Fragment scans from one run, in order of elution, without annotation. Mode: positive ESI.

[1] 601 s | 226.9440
158.9635 40
91.9781 3
90.9766 100

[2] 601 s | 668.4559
668.4594 35
666.7750 100
666.6579 3
666.4625 6
666.2117 6
665.9752 2
665.5682 2
665.4560 3
651.4360 5
498.9050 3
430.9178 8
382.8331 2
362.9240 11
294.9436 3
283.2623 2
247.8257 2
226.9524 28
186.1224 3
175.1358 3
158.9624 3
117.0898 4
115.0751 3

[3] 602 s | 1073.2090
1073.1997 100
1071.2090 11
1070.7242 16
1070.2336 7
1069.2007 8
1067.8905 4
990.1520 5
989.6741 11
989.1866 8
989.1471 6
988.6650 11
988.2616 4
906.8123 4
838.8524 8
771.8478 4
770.8636 7
765.9912 4
557.4391 5
513.3935 10
430.9145 19
362.9267 13
337.1037 6
294.9403 4
290.8222 4
273.1291 5
256.9617 5
226.9522 34
200.9520 6

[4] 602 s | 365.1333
365.1359 100
363.2467 4
363.2016 1
243.0990 1
241.0592 1
230.9844 1
227.9530 2
226.9515 21
168.9841 1
159.9669 3
158.9638 16
133.0791 1
90.9763 16

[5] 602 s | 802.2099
802.2069 92
800.6398 5
800.5508 23
800.4784 9
800.1288 6
799.4949 12
798.0612 5
784.2178 15
783.8790 18
783.6209 6
783.5509 11
728.0097 5
574.3890 5
566.8908 16
549.4297 7
516.4109 6
498.9030 21
430.9121 34
408.9101 5
394.2470 6
362.9255 14
360.4113 6
268.9623 5
265.9761 6
226.9501 100
158.9640 14
151.1358 6
90.9776 7

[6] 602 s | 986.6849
986.6906 39
984.8255 15
983.7899 15
983.7002 13
982.7716 15
966.6608 55
966.1680 76
966.0800 13
965.6555 100
927.3175 11
925.2588 13
899.8198 11
847.4965 11
793.5255 12
699.5378 12
566.8904 12
447.8877 12
430.9121 23
371.2411 13
341.1932 12
291.2149 11
226.9528 79
203.1242 12
200.1256 11
161.0172 11
158.9655 14
137.0638 12
87.0438 19

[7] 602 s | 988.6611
988.6611 100
987.0042 1
986.6890 5
986.1901 6
986.1255 2
985.6862 1
967.6711 2
967.1706 2
966.6804 3
966.1605 8
965.6671 6
960.1644 2
959.6475 1
953.0262 1
937.9445 1
634.8848 1
583.8839 1
566.8897 2
447.9124 1
430.9157 2
365.1384 1
362.9232 2
294.9427 1
256.9682 1
243.9399 1
226.9496 4
216.9246 1
87.0439 2

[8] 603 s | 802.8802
802.8775 100
801.2312 18
800.8873 9
800.5615 22
799.7399 7
798.5692 7
787.5378 7
784.2147 16
783.8930 28
783.6287 7
783.5522 25
782.7983 10
782.5609 6
733.4939 7
731.6062 8
723.9986 7
634.8812 7
593.3493 8
566.9253 7
498.9106 22
483.1005 7
430.9153 38
362.9297 12
270.0126 8
265.9692 9
226.9529 77
158.9635 26
90.9780 7

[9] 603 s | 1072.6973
1072.7007 100
1070.7755 4
1070.7216 7
1070.2246 9
1069.6929 4
1069.2355 3
1068.6974 5
990.1902 3
989.6655 8
988.6727 6
972.7507 3
770.8427 5
769.9356 3
667.3881 3
653.3040 3
566.8849 6
498.8970 4
430.9135 12
404.9187 3
369.1015 3
362.9419 3
337.1178 3
311.1487 4
265.9648 6
226.9537 25
216.9271 5
158.9649 6
97.1008 5

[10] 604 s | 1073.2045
1073.2003 100
1071.2234 7
1070.7190 5
1070.2294 14
1069.2054 3
1004.8102 3
1004.3527 3
990.1412 3
989.6771 7
989.1562 5
988.6710 9
938.7819 3
906.8273 7
770.8459 7
702.8403 4
566.9062 3
558.4312 3
527.0120 3
513.3992 3
500.9049 2
431.9125 3
430.9135 6
362.9244 7
289.1498 2
252.8697 2
226.9539 28
188.1074 3
149.0958 3

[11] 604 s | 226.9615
158.9642 28
91.9794 3
90.9771 100

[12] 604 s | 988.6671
988.6627 100
986.6848 7
986.1899 6
985.2657 1
967.6812 1
967.1744 2
966.6627 3
966.1628 5
965.6572 9
960.1415 1
959.6943 1
959.6260 2
944.2194 1
943.1686 1
937.1479 2
930.9678 1
719.8576 1
417.2667 1
417.2395 1
365.1341 1
362.9218 2
294.9333 1
243.9419 1
226.9500 6
197.1184 1
158.9631 1
90.9768 1
87.0430 2

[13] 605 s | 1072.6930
1072.7026 100
1070.7231 13
1070.2234 12
1069.2340 5
1069.1774 4
1068.2568 4
990.1799 5
989.7016 4
989.6527 4
989.1523 6
988.6669 8
940.5551 3
915.9297 3
770.8442 3
557.4013 3
513.4086 4
498.8997 5
430.9153 13
362.9291 10
342.3060 3
298.9666 3
294.9387 4
226.9509 28
190.0859 3
184.8877 4
158.9575 4
149.0910 6
113.0585 4

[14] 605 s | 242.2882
242.2854 100
182.1622 4
172.9666 4
107.9663 4
85.1023 5

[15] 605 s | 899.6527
899.6527 100
897.8489 5
897.6180 6
897.2792 4
895.5756 6
882.7448 3
875.5718 3
860.9016 3
842.5972 4
841.9459 6
784.5501 3
760.7709 3
694.8276 3
692.8674 3
692.7809 3
624.8603 4
566.8857 6
556.8563 3
554.3832 3
498.8967 5
430.9099 13
408.9514 4
362.9209 8
294.9318 4
243.9446 4
226.9519 36
216.9206 5
158.9638 7

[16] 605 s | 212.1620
212.1639 41
152.0961 2
136.0978 3
131.0891 3
130.0866 100
130.0523 2

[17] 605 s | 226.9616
184.2020 2
158.9645 33
90.9765 100

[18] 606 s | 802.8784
802.8745 100
801.2076 14
800.9993 5
800.8891 12
800.6529 5
800.5475 14
799.6895 7
799.5323 6
797.5732 5
794.9626 4
791.9131 6
787.5199 5
787.2645 6
784.2162 12
783.8765 18
783.5450 18
733.6219 4
566.8859 8
530.8464 5
498.8964 16
451.2958 6
439.2788 5
430.9081 16
362.9257 17
226.9494 51
158.9609 6
137.1173 5
90.9760 6

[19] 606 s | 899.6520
899.6483 100
897.7407 7
897.6852 3
897.0796 3
895.9802 3
895.6279 8
895.1169 4
842.2405 3
732.9845 3
692.8320 6
626.8458 3
624.8611 5
566.8916 6
559.5196 4
447.9239 4
430.9196 10
362.9248 9
296.0373 3
284.8142 3
257.0734 5
227.9527 5
226.9531 29
226.9228 3
218.9231 4
186.8903 3
175.1379 3
158.9626 7
87.0461 3

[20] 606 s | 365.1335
365.1348 100
363.2460 1
363.2201 1
363.1583 1
362.2458 1
361.3232 1
351.1220 1
349.1352 1
334.3855 1
317.1151 1
298.9684 1
244.0980 1
243.0862 1
237.8428 1
230.9838 2
229.0074 1
228.9463 1
227.0599 1
226.9514 18
207.0560 1
184.8929 1
163.0689 1
162.9990 1
158.9632 10
158.9175 1
146.9952 1
108.9742 1
90.9764 14

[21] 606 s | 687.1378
687.1341 47
685.6161 4
685.5596 4
685.4375 100
685.1315 6
684.4428 6
683.9496 7
668.1170 7
667.7900 8
667.4542 8
667.1187 12
666.7628 7
581.2504 4
421.2420 4
362.9254 6
352.7518 4
329.2488 5
301.2179 6
291.2140 7
243.9389 5
226.9504 10
184.8892 4
158.9618 9
157.1087 7
139.0783 4
101.0978 4
90.9762 10
81.0278 4

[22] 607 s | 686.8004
686.8024 100
684.9781 4
684.4639 11
683.9466 5
683.5656 6
683.4619 7
679.4571 3
668.7924 5
668.1119 4
667.7977 15
667.4522 4
667.1016 6
558.9398 3
480.8246 3
438.3141 3
430.9286 6
389.2522 3
379.9007 3
362.9364 6
343.2321 4
312.9930 4
267.1768 3
226.9510 14
218.9214 5
158.9661 7
120.9873 3
117.0877 4
89.0579 3

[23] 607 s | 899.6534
899.6561 100
897.5738 4
896.8848 4
896.6907 3
896.5425 4
896.3155 3
895.6199 5
879.5817 4
879.1043 5
878.6111 4
867.0533 3
815.5518 3
800.1302 3
616.4795 4
587.5516 9
560.5227 4
534.8141 3
498.9002 5
446.2797 3
430.9176 15
420.8887 4
362.9223 7
337.1240 3
227.9560 3
226.9517 28
216.9277 5
184.8881 4
158.9638 8

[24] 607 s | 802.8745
802.8734 98
801.2269 10
800.8834 11
800.6466 9
800.5527 11
799.5056 11
787.5538 15
784.2002 8
783.8627 15
783.5477 21
735.4439 8
677.9725 8
566.8845 10
515.3942 8
498.8967 14
430.9089 12
429.2886 7
371.2433 10
362.9326 19
337.1059 8
267.1653 7
265.9605 8
255.1566 9
243.9412 10
227.9583 9
226.9519 100
158.9646 30
132.9897 7

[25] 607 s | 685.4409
685.4375 100
683.4429 7
679.1246 5
668.1201 5
667.6605 4
667.1010 5
645.4487 5
560.9695 5
524.8382 5
481.2497 5
467.3110 6
438.2879 4
430.9472 5
413.0958 4
362.9247 9
352.8945 8
336.9792 5
312.3076 5
306.2018 4
298.9807 5
291.2006 5
245.1690 5
226.9533 17
158.9635 6
107.9672 5

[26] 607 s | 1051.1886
1051.1921 100
1048.6995 9
1048.2266 10
1047.8411 8
1047.7042 19
1047.2228 9
1046.7268 11
1020.2083 8
1019.2523 12
1019.2071 17
882.8956 9
812.8259 7
744.9243 7
683.0065 10
669.1811 9
644.9504 7
636.3880 8
582.8869 9
474.9120 9
472.8878 8
435.0014 9
430.9127 10
362.9288 21
301.2037 9
301.1529 8
273.1203 7
226.9526 86
158.9641 17

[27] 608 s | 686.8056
686.8027 100
685.2139 4
685.1461 4
684.5814 3
684.4604 6
683.6093 4
683.4615 4
681.2194 3
674.8795 3
667.8264 3
667.7841 4
667.1332 3
666.7670 6
644.6889 3
627.4268 3
548.9794 3
482.5115 3
430.9164 4
378.8982 3
362.9355 3
303.1649 3
274.1862 3
248.1457 3
226.9502 23
175.1298 3
158.9649 7

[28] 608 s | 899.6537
899.6552 100
897.2596 3
896.6165 3
895.7573 3
895.5869 3
895.1337 5
878.5951 2
842.2421 3
823.6860 3
762.8081 3
692.8308 3
624.8525 2
617.5024 3
430.9127 7
390.9548 3
366.9450 3
352.8947 3
330.2408 3
324.9026 2
298.9727 3
295.9381 3
270.9742 3
257.0813 3
226.9502 31
216.9225 10
213.1099 4
158.9653 9
156.9418 3

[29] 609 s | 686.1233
686.1241 100
684.4563 24
683.9548 8
683.4498 19
667.4567 19
667.1063 11
666.7789 20
651.4402 10
548.9064 8
482.9809 7
447.8971 9
430.9107 9
420.8788 9
362.9263 13
354.8995 7
352.8942 10
283.0018 7
226.9533 29
175.1350 10
175.1067 8
117.0894 9
87.0433 15
81.0316 11

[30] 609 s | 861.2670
861.2675 100
859.5875 19
859.2740 14
844.9308 8
842.5839 8
842.2475 10
841.9288 10
837.2365 7
836.9815 9
836.5546 8
803.2582 12
803.2095 8
802.5381 8
621.4437 7
581.4186 8
549.4182 9
430.9210 10
420.8849 13
380.2450 8
350.7244 10
320.8658 11
259.9216 8
226.9483 34
216.9229 9
200.9528 8
200.1186 8
158.9642 35
90.9768 20

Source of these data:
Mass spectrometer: maXis
Study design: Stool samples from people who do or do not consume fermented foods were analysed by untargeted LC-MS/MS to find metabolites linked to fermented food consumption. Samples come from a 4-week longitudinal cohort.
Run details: run type: blank
Project: Danone fermentation study
